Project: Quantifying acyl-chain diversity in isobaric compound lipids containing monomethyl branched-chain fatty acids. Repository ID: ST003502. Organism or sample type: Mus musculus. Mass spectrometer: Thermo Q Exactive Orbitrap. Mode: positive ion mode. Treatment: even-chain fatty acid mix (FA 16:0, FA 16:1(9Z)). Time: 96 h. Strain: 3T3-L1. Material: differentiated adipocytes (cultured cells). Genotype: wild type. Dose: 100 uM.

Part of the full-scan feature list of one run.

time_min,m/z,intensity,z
19.23,563.502,6.4e5,1
19.23,573.451,5.6e5,-
19.24,738.645,2.7e6,1
19.24,1496.067,1.4e6,1
19.24,385.346,9.2e5,1
19.24,1512.096,6.1e5,1
19.24,555.440,4.3e5,-
19.25,734.513,2.7e6,1
19.25,1522.082,1.3e6,1
19.25,1564.129,9.6e5,1
19.25,728.559,4.7e5,1
19.25,1538.108,4.2e5,1
19.25,1546.079,3.9e5,1
19.27,804.551,2.1e6,-
19.27,792.588,1.9e6,1
19.27,1566.145,1.8e6,1
19.27,766.572,1.7e6,1
19.27,714.506,1.4e6,1
19.27,778.574,1.0e6,1
19.27,623.503,4.5e5,-
19.27,729.525,3.7e5,-
19.28,786.503,7.3e5,1
19.28,1548.099,6.1e5,1
19.28,1590.146,5.2e5,1
19.30,760.520,5.7e5,1
19.30,812.519,5.1e5,1
19.30,866.626,3.3e5,-
19.31,830.566,1.6e6,1
19.31,805.553,1.2e6,-
19.31,1073.308,7.3e5,1
19.31,1072.306,6.3e5,-
19.33,704.554,2.0e6,1
19.33,751.572,1.1e6,1
19.33,438.348,4.4e5,-
19.34,414.269,7.3e5,-
19.34,760.529,3.7e5,-
19.35,861.547,3.6e5,1
19.37,744.493,1.8e6,1
19.37,601.518,1.7e6,1
19.37,754.574,1.2e6,1
19.37,536.503,1.2e6,1
19.37,429.240,5.1e5,1
19.37,796.525,4.8e5,-
19.37,1454.051,3.7e5,1
19.38,518.492,1.9e6,1
19.38,627.534,1.4e6,1
19.38,770.510,1.0e6,1
19.38,1480.074,6.6e5,1
19.40,638.607,2.5e6,1
19.40,780.589,1.0e6,1
19.41,806.566,1.4e6,1
19.41,1543.150,6.7e5,1
19.41,1506.082,5.1e5,1
19.41,812.555,4.4e5,1
19.41,759.644,3.9e5,-
19.41,736.587,3.8e5,1
19.43,520.508,2.0e6,1
19.43,538.519,1.0e6,1
19.43,264.268,7.6e5,1
19.43,724.560,6.1e5,-
19.43,820.738,6.0e5,1
19.43,1438.020,4.6e5,1
19.43,435.321,4.3e5,-
19.43,1470.041,4.0e5,1
19.43,534.500,3.6e5,-
19.43,447.395,3.2e5,-
19.44,792.611,1.3e6,1
19.44,1448.068,8.2e5,1
19.46,549.487,2.1e6,1
19.46,712.488,1.6e6,1
19.46,818.626,6.0e5,1
19.47,816.589,3.2e6,1
19.47,1406.022,8.6e5,1
19.47,1380.006,7.3e5,1
19.47,1474.084,7.1e5,1
19.47,791.626,4.1e5,-
19.47,846.599,3.9e5,1
19.47,1524.099,3.4e5,-
19.48,575.503,1.6e6,1
19.48,1430.019,8.7e5,1
19.48,385.346,6.4e5,1
19.48,618.509,5.3e5,1
19.48,824.576,4.5e5,1
19.48,1498.080,4.2e5,1
19.50,660.495,2.0e6,1
19.50,590.477,2.0e6,1
19.50,842.625,1.7e6,1
19.50,738.503,1.5e6,1
19.50,1456.035,1.5e6,1
19.50,762.504,1.2e6,1
19.50,599.503,1.1e6,1
19.50,367.335,5.3e5,-
19.50,1480.034,5.3e5,1
19.51,603.534,1.8e6,1
19.51,868.640,1.0e6,1
19.51,1482.050,8.6e5,1
19.51,836.601,8.2e5,-
19.51,668.618,7.8e5,1
19.51,1506.052,6.0e5,1
19.51,817.642,4.0e5,-
19.51,730.572,3.3e5,1
19.53,788.519,1.1e6,1
19.53,727.571,1.0e6,1
19.53,625.518,6.1e5,1
19.53,1460.068,4.5e5,1
19.54,792.553,3.4e6,1
19.54,736.527,3.0e6,1
19.54,1486.084,7.2e5,1
19.54,1478.116,6.2e5,1
19.54,1436.067,6.1e5,1
19.54,837.545,3.9e5,-
19.54,1425.134,3.8e5,1
19.56,540.534,2.3e6,1
19.56,1440.100,1.4e6,1
19.56,686.511,8.2e5,1
19.56,778.573,3.2e5,1
19.57,1528.130,6.4e5,1
19.58,1504.131,9.3e5,1
19.58,1513.101,3.6e5,-
19.60,690.542,3.9e6,1
19.60,887.563,3.0e6,1
19.60,1466.115,2.8e6,1
19.60,830.567,1.2e6,1
19.60,909.547,6.7e5,1
19.60,752.604,4.1e5,-
19.61,509.504,3.1e6,1
19.61,904.590,2.2e6,1
19.61,1554.146,2.0e6,1
19.61,1530.146,1.4e6,1
19.61,610.623,1.2e6,1
19.61,739.573,6.5e5,-
19.63,703.574,1.5e6,-
19.63,746.659,1.0e6,1
19.63,596.609,9.8e5,1
19.63,822.752,6.1e5,-
19.63,568.493,5.2e5,1
19.63,1581.163,4.0e5,1
19.66,769.553,3.9e6,-
19.66,1532.154,8.0e5,1
19.66,1515.126,6.7e5,-
19.67,1512.137,2.1e6,1
19.67,1462.121,1.8e6,1
19.67,788.556,9.1e5,1
19.67,744.544,6.4e5,-
19.68,1542.148,1.2e6,1
19.68,1538.152,1.1e6,1
19.68,1489.143,7.0e5,-
19.68,837.605,4.2e5,-
19.68,1568.161,3.8e5,1
19.68,785.527,3.2e5,-
19.70,513.537,3.6e6,1
19.70,531.547,2.0e6,1
19.70,800.578,1.0e6,1
19.70,1495.087,1.0e6,1
19.70,1516.066,4.5e5,1
19.71,1521.106,5.3e5,1
19.71,1497.042,4.5e5,-
19.71,849.649,4.1e5,1
19.71,612.182,3.6e5,-
19.73,822.599,3.9e6,1
19.73,692.558,2.9e6,1
19.73,610.183,7.2e5,-
19.73,611.184,5.0e5,-
19.74,770.509,2.0e6,1
19.74,818.605,1.8e6,1
19.74,780.612,1.5e6,1
19.74,506.493,1.5e6,1
19.74,796.526,1.0e6,1
19.74,524.503,8.5e5,1
19.74,814.573,7.5e5,1
19.74,1146.326,6.7e5,1
19.74,800.518,4.1e5,-
19.77,413.266,3.3e6,1
19.77,492.404,3.0e6,1
19.77,450.357,2.7e6,1
19.78,464.373,4.0e6,1
19.78,702.587,2.4e6,1
19.78,728.522,2.0e6,1
19.78,818.566,8.2e5,1
19.78,826.595,6.8e5,1
19.78,540.535,5.9e5,1
19.78,422.326,4.3e5,1
19.80,762.527,3.0e6,1
19.80,536.503,1.8e6,1
19.80,656.524,1.8e6,1
19.80,596.488,1.8e6,1
19.80,812.545,1.3e6,1
19.80,838.558,9.2e5,-
19.80,875.563,7.1e5,-
19.80,836.542,5.8e5,-
19.80,720.494,5.2e5,-
19.80,802.599,5.2e5,1
19.80,892.591,5.0e5,-
19.80,554.514,4.9e5,-
19.80,661.479,4.9e5,1
19.80,339.289,4.2e5,-
19.80,607.510,4.0e5,-
19.80,341.304,3.7e5,-
19.81,740.555,3.0e6,1
19.81,743.607,2.8e6,-
